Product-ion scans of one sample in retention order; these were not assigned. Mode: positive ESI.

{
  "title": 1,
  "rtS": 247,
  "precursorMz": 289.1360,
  "peak_list": [[121.102, 68], [145.105, 20], [147.045, 28], [161.057, 100], [173.064, 37], [175.074, 21], [179.100, 20], [187.071, 24], [206.090, 23], [220.936, 19], [229.994, 29], [241.170, 29], [243.117, 41], [261.102, 28], [287.107, 33]]
}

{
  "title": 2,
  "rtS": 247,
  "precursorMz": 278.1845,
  "peak_list": [[85.075, 7], [91.056, 21], [95.083, 17], [105.068, 61], [178.082, 16], [179.104, 18], [191.085, 19], [191.135, 14], [191.206, 10], [192.087, 16], [193.102, 13], [197.120, 10], [203.086, 8], [205.102, 14], [206.100, 12], [218.108, 14], [233.130, 100], [234.134, 34], [235.115, 11], [237.994, 7], [243.047, 10], [250.887, 13], [259.165, 15], [261.181, 11]]
}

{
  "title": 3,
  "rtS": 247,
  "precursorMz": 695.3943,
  "peak_list": [[89.054, 44], [133.080, 28], [136.075, 35], [175.099, 28], [177.110, 26], [184.109, 24], [191.114, 25], [192.135, 26], [193.053, 100], [228.113, 38], [237.072, 65], [243.151, 28], [258.116, 27], [270.113, 55], [281.108, 39], [305.673, 29], [318.154, 25], [326.162, 34], [329.176, 31], [336.133, 31], [347.231, 27], [368.212, 25], [391.174, 28], [417.089, 28], [429.766, 28], [443.747, 36], [454.172, 25], [588.916, 34], [589.566, 41], [610.456, 45], [612.382, 29], [649.432, 28], [680.631, 65], [687.903, 28], [690.728, 44], [695.392, 49]]
}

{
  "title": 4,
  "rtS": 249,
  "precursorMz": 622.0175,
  "peak_list": [[89.061, 10], [104.055, 4], [130.061, 4], [131.068, 6], [133.087, 6], [155.099, 6], [157.101, 5], [177.112, 23], [209.098, 5], [228.125, 6], [243.135, 4], [269.925, 6], [279.083, 6], [281.174, 5], [288.932, 4], [295.234, 5], [302.159, 8], [309.193, 4], [331.943, 5], [351.964, 4], [353.955, 5], [365.106, 6], [380.233, 4], [393.929, 5], [420.661, 7], [455.996, 4], [457.214, 7], [459.288, 6], [476.006, 5], [489.373, 3], [503.320, 7], [529.312, 4], [564.843, 4], [588.360, 3], [600.342, 4], [622.022, 100]]
}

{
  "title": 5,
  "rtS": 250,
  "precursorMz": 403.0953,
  "peak_list": [[101.060, 6], [107.083, 5], [124.015, 7], [133.089, 7], [150.024, 7], [150.053, 4], [151.029, 5], [177.111, 10], [193.048, 100], [194.052, 7], [199.125, 2], [237.080, 16], [239.070, 3], [245.130, 6], [297.050, 7], [298.039, 4], [298.232, 3], [302.343, 8], [313.059, 3], [314.066, 4], [321.244, 7], [341.066, 29], [344.240, 6], [358.081, 8], [359.075, 51], [360.086, 7], [361.083, 5], [368.209, 4], [369.157, 6], [369.195, 4], [385.089, 81], [385.242, 8], [386.089, 11], [387.094, 4], [387.314, 3], [401.233, 5]]
}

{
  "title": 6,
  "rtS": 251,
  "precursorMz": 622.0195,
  "peak_list": [[103.034, 4], [129.060, 8], [133.079, 14], [156.091, 5], [177.106, 7], [220.130, 5], [228.147, 8], [245.977, 5], [247.041, 5], [255.148, 4], [265.159, 5], [269.927, 4], [274.928, 5], [290.921, 8], [309.952, 4], [320.150, 6], [332.931, 4], [349.143, 4], [411.969, 5], [413.181, 4], [413.970, 4], [415.735, 5], [415.968, 5], [429.996, 7], [438.235, 6], [443.279, 5], [475.203, 4], [475.986, 6], [535.163, 3], [539.993, 5], [569.344, 4], [605.368, 5], [618.433, 4], [619.403, 4], [619.448, 4], [622.026, 100]]
}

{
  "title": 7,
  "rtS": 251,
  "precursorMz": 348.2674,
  "peak_list": [[123.113, 19], [125.092, 26], [153.119, 17], [156.108, 14], [166.129, 17], [195.130, 24], [204.887, 17], [213.151, 29], [239.176, 17], [257.190, 100], [276.157, 7], [277.214, 22], [277.257, 33], [285.183, 24], [290.085, 22], [307.124, 27], [330.217, 14], [331.183, 43]]
}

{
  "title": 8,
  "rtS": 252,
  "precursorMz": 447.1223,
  "peak_list": [[117.086, 20], [125.046, 20], [133.084, 12], [150.023, 16], [185.138, 14], [189.109, 17], [193.032, 11], [193.051, 34], [194.056, 24], [229.076, 13], [237.075, 100], [238.083, 20], [266.841, 7], [269.048, 7], [270.044, 14], [280.180, 23], [297.220, 13], [321.702, 14], [341.066, 21], [341.214, 19], [360.066, 10], [371.271, 15], [375.246, 14], [385.092, 49], [386.112, 17], [388.990, 8], [412.253, 14], [429.118, 48], [429.260, 10], [431.119, 17], [432.115, 14], [445.251, 7]]
}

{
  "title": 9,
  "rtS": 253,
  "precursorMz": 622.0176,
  "peak_list": [[120.079, 4], [121.871, 3], [133.081, 5], [186.960, 12], [200.049, 4], [208.960, 6], [214.993, 6], [271.202, 5], [285.943, 6], [286.111, 5], [289.939, 5], [301.142, 5], [311.932, 4], [312.928, 3], [331.961, 5], [346.122, 6], [349.976, 3], [373.199, 4], [375.956, 5], [376.089, 4], [392.967, 4], [419.220, 4], [425.232, 4], [455.976, 5], [457.982, 5], [471.060, 4], [475.990, 4], [478.078, 6], [495.110, 4], [529.847, 6], [583.375, 3], [603.299, 7], [606.326, 5], [619.436, 9], [620.357, 5], [622.026, 100]]
}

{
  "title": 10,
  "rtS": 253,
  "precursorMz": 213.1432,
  "peak_list": [[93.069, 36], [95.084, 10], [131.086, 9], [131.935, 8], [135.115, 69], [136.113, 5], [139.071, 17], [151.094, 10], [151.109, 15], [153.085, 13], [153.126, 90], [154.120, 30], [177.124, 42], [191.960, 4], [195.136, 100], [196.136, 18]]
}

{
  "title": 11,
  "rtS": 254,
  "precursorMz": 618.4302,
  "peak_list": [[103.072, 40], [133.085, 63], [134.089, 47], [136.072, 40], [204.123, 56], [206.143, 30], [207.067, 46], [210.946, 44], [228.921, 35], [234.142, 38], [247.150, 26], [271.148, 52], [290.925, 41], [293.166, 33], [315.122, 31], [325.232, 48], [341.102, 52], [351.953, 59], [359.206, 29], [362.227, 32], [395.017, 31], [399.142, 46], [401.232, 42], [413.140, 36], [439.206, 68], [475.996, 32], [477.996, 31], [528.955, 31], [540.016, 80], [598.077, 37], [600.452, 67], [601.409, 38], [613.577, 47], [615.374, 37], [616.410, 32], [618.433, 100]]
}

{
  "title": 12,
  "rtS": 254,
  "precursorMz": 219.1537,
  "peak_list": [[84.086, 4], [109.063, 5], [109.098, 3], [127.110, 93], [145.161, 4], [157.079, 4], [201.147, 100], [202.153, 16], [203.067, 3], [203.161, 4], [209.249, 2]]
}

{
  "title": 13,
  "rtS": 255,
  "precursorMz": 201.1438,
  "peak_list": [[98.057, 8], [127.114, 23], [131.109, 8], [145.113, 8], [155.972, 7], [190.001, 8], [198.117, 4], [201.145, 100]]
}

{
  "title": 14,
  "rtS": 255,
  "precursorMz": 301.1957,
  "peak_list": [[129.059, 71], [133.100, 52], [145.097, 76], [163.143, 79], [173.132, 95], [175.106, 58], [199.153, 98], [201.082, 55], [226.185, 67], [227.158, 97], [243.152, 36], [245.128, 59], [245.176, 79], [246.176, 100], [251.285, 12], [255.215, 77], [268.051, 37], [283.204, 85], [298.735, 57]]
}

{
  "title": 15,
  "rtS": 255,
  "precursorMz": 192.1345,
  "peak_list": [[119.047, 97], [120.050, 11], [133.099, 13], [192.137, 100]]
}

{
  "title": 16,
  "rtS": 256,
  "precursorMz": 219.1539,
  "peak_list": [[123.115, 19], [127.111, 40], [127.170, 17], [201.099, 8], [201.148, 100], [202.154, 28], [219.157, 19]]
}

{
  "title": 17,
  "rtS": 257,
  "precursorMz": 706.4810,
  "peak_list": [[86.095, 55], [93.031, 49], [93.043, 45], [103.026, 40], [123.055, 40], [129.105, 41], [131.112, 43], [196.143, 43], [200.121, 78], [216.147, 44], [224.140, 48], [225.093, 46], [244.127, 41], [268.174, 42], [304.194, 55], [312.199, 40], [335.187, 49], [340.052, 51], [356.208, 55], [360.214, 40], [371.192, 46], [379.132, 41], [396.015, 45], [409.065, 51], [428.232, 73], [503.221, 52], [514.279, 41], [534.297, 42], [576.833, 52], [614.269, 41], [623.680, 52], [632.829, 45], [650.029, 57], [659.333, 54], [687.851, 100], [703.833, 62]]
}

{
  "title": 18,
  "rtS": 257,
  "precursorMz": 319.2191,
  "peak_list": [[123.084, 43], [126.106, 25], [131.083, 46], [147.117, 29], [161.140, 30], [162.905, 27], [163.143, 27], [177.109, 31], [181.159, 46], [199.146, 18], [203.180, 66], [204.180, 30], [213.147, 23], [216.142, 42], [217.130, 24], [219.097, 53], [221.073, 28], [231.169, 66], [240.115, 34], [242.123, 28], [255.208, 34], [271.204, 26], [273.222, 65], [274.221, 31], [276.096, 24], [277.126, 25], [277.185, 100], [283.187, 20], [285.193, 45], [285.219, 54], [300.249, 17], [301.198, 73], [301.247, 22], [317.205, 43]]
}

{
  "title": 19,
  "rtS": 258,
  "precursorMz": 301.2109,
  "peak_list": [[115.096, 17], [123.115, 19], [129.085, 17], [139.123, 23], [156.102, 4], [159.938, 10], [161.128, 17], [163.145, 21], [167.105, 16], [182.155, 17], [209.151, 14], [227.143, 11], [227.161, 9], [243.145, 10], [245.172, 13], [245.215, 16], [248.246, 10], [265.178, 14], [269.056, 18], [275.108, 17], [283.182, 37], [299.154, 16], [299.203, 16], [301.207, 100]]
}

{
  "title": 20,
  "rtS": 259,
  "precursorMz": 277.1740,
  "peak_list": [[107.048, 2], [111.076, 2], [121.065, 4], [124.080, 2], [125.052, 2], [139.110, 2], [149.028, 2], [149.098, 3], [159.078, 2], [161.130, 8], [161.202, 2], [162.104, 1], [167.108, 3], [171.115, 2], [173.126, 2], [173.148, 1], [181.124, 2], [185.126, 2], [187.150, 2], [203.141, 4], [206.975, 2], [207.158, 2], [209.096, 2], [213.162, 3], [229.085, 1], [230.160, 2], [231.172, 20], [232.172, 5], [234.134, 1], [241.160, 3], [259.170, 12], [259.203, 2], [259.249, 1], [260.163, 2], [275.167, 6], [277.178, 100]]
}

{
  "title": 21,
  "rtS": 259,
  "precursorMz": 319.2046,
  "peak_list": [[91.050, 3], [95.082, 3], [95.101, 6], [97.102, 5], [135.115, 4], [147.113, 2], [161.144, 4], [163.150, 6], [169.102, 3], [173.137, 7], [181.156, 13], [182.158, 3], [186.093, 3], [191.144, 3], [207.143, 3], [227.126, 4], [227.160, 7], [231.170, 6], [231.190, 3], [245.171, 19], [246.175, 4], [253.198, 4], [255.203, 2], [259.167, 4], [273.092, 2], [273.219, 6], [277.180, 7], [278.181, 4], [283.187, 75], [284.194, 20], [295.045, 3], [300.243, 2], [301.131, 2], [301.201, 100], [302.202, 19], [303.134, 3]]
}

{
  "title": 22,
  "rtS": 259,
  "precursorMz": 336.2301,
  "peak_list": [[101.058, 12], [107.085, 14], [145.109, 15], [147.120, 11], [171.108, 6], [176.150, 7], [177.962, 6], [182.100, 8], [182.159, 11], [182.178, 7], [197.132, 7], [225.127, 12], [227.158, 11], [245.173, 18], [271.206, 9], [283.115, 6], [283.193, 66], [284.279, 7], [289.185, 7], [289.200, 8], [290.172, 14], [295.185, 7], [297.134, 7], [301.201, 100], [302.202, 46], [317.210, 9], [318.172, 4], [319.207, 10], [319.285, 7], [334.207, 7]]
}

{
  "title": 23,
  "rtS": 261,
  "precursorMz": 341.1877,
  "peak_list": [[189.114, 13], [228.106, 12], [238.208, 13], [253.153, 9], [259.196, 12], [263.153, 8], [268.055, 5], [269.133, 13], [299.145, 14], [301.226, 14], [307.186, 14], [324.191, 15], [339.150, 10], [341.191, 100]]
}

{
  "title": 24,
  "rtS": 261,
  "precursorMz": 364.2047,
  "peak_list": [[87.083, 8], [97.069, 6], [107.082, 6], [109.097, 5], [163.153, 7], [164.102, 8], [171.111, 5], [175.142, 10], [179.104, 5], [181.157, 11], [227.163, 8], [245.172, 14], [255.172, 6], [259.160, 8], [269.198, 6], [271.189, 69], [272.193, 13], [273.191, 6], [283.191, 34], [284.194, 11], [294.865, 5], [301.171, 6], [301.198, 17], [302.203, 9], [305.029, 6], [308.178, 5], [313.175, 11], [316.213, 10], [321.883, 9], [327.224, 6], [333.205, 5], [334.226, 6], [345.223, 100], [346.226, 13], [347.237, 6], [364.208, 8]]
}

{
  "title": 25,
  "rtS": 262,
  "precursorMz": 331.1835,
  "peak_list": [[93.088, 16], [121.066, 8], [142.015, 12], [157.123, 12], [171.077, 31], [173.139, 15], [189.073, 23], [203.072, 20], [203.106, 100], [204.113, 3], [205.142, 10], [215.104, 44], [226.213, 12], [227.148, 11], [229.123, 23], [246.151, 13], [274.159, 13], [285.188, 49], [286.157, 9], [286.183, 11], [291.077, 18], [295.177, 9], [296.171, 7], [297.178, 9], [303.195, 9], [313.184, 13], [313.228, 11], [315.211, 15], [322.922, 17], [329.217, 17], [329.335, 7]]
}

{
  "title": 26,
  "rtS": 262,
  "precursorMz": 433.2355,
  "peak_list": [[89.055, 30], [97.099, 35], [103.074, 23], [125.097, 19], [132.015, 21], [133.082, 26], [155.970, 18], [163.074, 16], [217.104, 19], [228.119, 39], [245.143, 18], [268.165, 18], [276.096, 27], [283.167, 12], [301.163, 22], [324.795, 14], [372.176, 22], [381.033, 26], [388.815, 5], [389.118, 12], [395.171, 31], [397.201, 30], [415.227, 100], [416.245, 15], [417.264, 15], [430.238, 17]]
}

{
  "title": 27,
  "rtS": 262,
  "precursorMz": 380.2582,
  "peak_list": [[93.068, 25], [191.084, 20], [194.108, 21], [228.166, 26], [269.136, 14], [271.178, 23], [272.191, 18], [283.183, 24], [285.187, 20], [307.119, 21], [315.048, 20], [327.216, 27], [329.258, 25], [332.239, 29], [337.070, 21], [345.159, 15], [345.226, 100], [346.238, 13], [347.228, 13], [361.211, 16]]
}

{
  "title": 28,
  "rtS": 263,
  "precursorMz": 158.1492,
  "peak_list": [[158.155, 100]]
}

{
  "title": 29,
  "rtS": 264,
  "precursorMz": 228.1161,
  "peak_list": [[109.099, 8], [111.119, 18], [113.094, 12], [133.113, 3], [168.181, 6], [193.149, 10], [204.957, 7], [212.173, 8], [228.120, 100]]
}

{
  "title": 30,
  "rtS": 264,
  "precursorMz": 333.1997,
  "peak_list": [[161.092, 12], [165.094, 12], [167.107, 11], [169.123, 7], [173.131, 5], [175.143, 11], [183.119, 2], [191.104, 11], [205.119, 8], [215.138, 8], [217.157, 10], [227.120, 3], [229.189, 9], [251.177, 12], [257.184, 13], [258.182, 9], [259.204, 7], [262.188, 6], [268.215, 11], [269.183, 11], [271.162, 8], [271.821, 3], [279.164, 12], [287.202, 39], [303.193, 23], [313.254, 8], [314.205, 9], [315.178, 13], [316.209, 12], [317.128, 16], [331.192, 13], [333.202, 100]]
}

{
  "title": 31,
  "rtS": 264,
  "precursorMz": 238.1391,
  "peak_list": [[178.120, 53], [179.121, 12], [180.131, 6], [191.021, 9], [238.142, 100]]
}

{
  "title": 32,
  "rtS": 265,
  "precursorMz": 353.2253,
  "peak_list": [[147.114, 32], [182.996, 54], [185.151, 29], [201.142, 46], [217.168, 32], [235.016, 43], [243.193, 40], [249.024, 47], [265.209, 36], [270.200, 57], [291.155, 41], [298.149, 39], [307.196, 55], [317.217, 40], [335.227, 41], [336.227, 49], [341.057, 36], [353.224, 100]]
}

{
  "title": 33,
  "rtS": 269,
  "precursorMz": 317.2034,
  "peak_list": [[89.057, 23], [119.086, 27], [123.111, 52], [125.093, 28], [149.061, 18], [149.111, 21], [183.116, 28], [191.105, 21], [194.091, 21], [197.135, 23], [198.134, 35], [203.108, 20], [209.123, 21], [211.147, 30], [214.165, 22], [215.142, 21], [221.129, 21], [240.135, 19], [253.197, 57], [255.212, 63], [257.152, 59], [268.147, 21], [271.169, 25], [271.206, 100], [272.161, 17], [272.209, 81], [273.221, 26], [279.149, 26], [283.209, 26], [289.215, 25], [298.097, 22], [299.172, 25], [299.204, 72], [300.201, 63], [301.214, 98], [315.152, 20]]
}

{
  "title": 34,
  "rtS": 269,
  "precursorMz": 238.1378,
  "peak_list": [[160.001, 8], [178.117, 53], [179.127, 12], [238.140, 100]]
}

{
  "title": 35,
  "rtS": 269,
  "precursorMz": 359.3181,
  "peak_list": [[160.094, 10], [171.114, 6], [183.168, 5], [184.176, 4], [188.131, 3], [226.217, 7], [240.229, 100], [241.230, 22], [254.204, 4], [265.224, 5], [277.075, 5], [301.197, 2], [307.183, 7], [324.255, 3], [325.201, 5], [332.286, 6], [342.213, 3], [357.197, 8]]
}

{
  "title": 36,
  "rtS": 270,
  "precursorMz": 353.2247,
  "peak_list": [[123.115, 30], [145.099, 9], [147.109, 11], [158.102, 13], [186.134, 8], [187.147, 22], [191.123, 8], [201.164, 29], [203.177, 32], [243.211, 40], [243.258, 11], [244.796, 10], [245.152, 9], [249.182, 14], [253.146, 9], [260.188, 10], [261.223, 49], [269.156, 9], [271.201, 22], [272.894, 11], [289.216, 73], [290.216, 32], [292.228, 8], [295.081, 9], [307.228, 69], [308.226, 27], [311.044, 8], [315.194, 13], [316.176, 9], [317.206, 17], [333.215, 18], [335.220, 100], [335.288, 16], [336.225, 39], [351.222, 9], [353.230, 32]]
}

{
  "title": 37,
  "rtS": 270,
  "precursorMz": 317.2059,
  "peak_list": [[120.053, 14], [123.110, 19], [163.074, 10], [169.110, 15], [173.127, 14], [191.137, 14], [193.116, 16], [195.135, 17], [196.096, 11], [198.135, 20], [199.141, 11], [211.148, 27], [211.794, 2], [215.141, 25], [231.141, 14], [233.114, 12], [243.217, 17], [248.079, 6], [253.213, 12], [254.206, 20], [257.142, 16], [262.089, 17], [271.204, 62], [277.206, 14], [280.253, 9], [283.189, 12], [283.336, 7], [296.993, 14], [301.217, 29], [315.197, 12], [315.266, 22], [317.208, 100]]
}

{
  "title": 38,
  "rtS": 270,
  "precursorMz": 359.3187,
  "peak_list": [[117.053, 11], [124.070, 7], [160.097, 28], [201.009, 12], [240.230, 83], [241.061, 8], [241.231, 7], [242.234, 9], [277.027, 11], [278.186, 10], [299.145, 8], [307.025, 5], [312.243, 8], [343.192, 5], [357.198, 39], [359.322, 100]]
}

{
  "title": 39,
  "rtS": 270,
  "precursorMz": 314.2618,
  "peak_list": [[84.078, 26], [101.055, 22], [128.148, 19], [133.086, 21], [155.174, 23], [155.995, 21], [172.954, 14], [173.112, 30], [175.134, 29], [248.234, 19], [255.156, 21], [258.256, 5], [260.247, 30], [277.185, 18], [278.251, 100], [279.240, 55], [296.258, 71]]
}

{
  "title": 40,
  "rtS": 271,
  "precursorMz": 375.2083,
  "peak_list": [[109.101, 79], [117.087, 55], [145.099, 41], [161.133, 64], [177.107, 38], [180.136, 62], [185.046, 58], [186.112, 62], [244.215, 58], [245.961, 46], [264.201, 56], [270.231, 50], [275.075, 80], [287.194, 100], [303.681, 53], [313.008, 45], [328.185, 62], [339.192, 42], [358.295, 55], [359.358, 9], [360.217, 57], [373.187, 33], [373.255, 58]]
}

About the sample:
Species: Homo sapiens
Mass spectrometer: maXis
Preparation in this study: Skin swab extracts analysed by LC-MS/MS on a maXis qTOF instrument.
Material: skin swab extract
Study: skin swabs
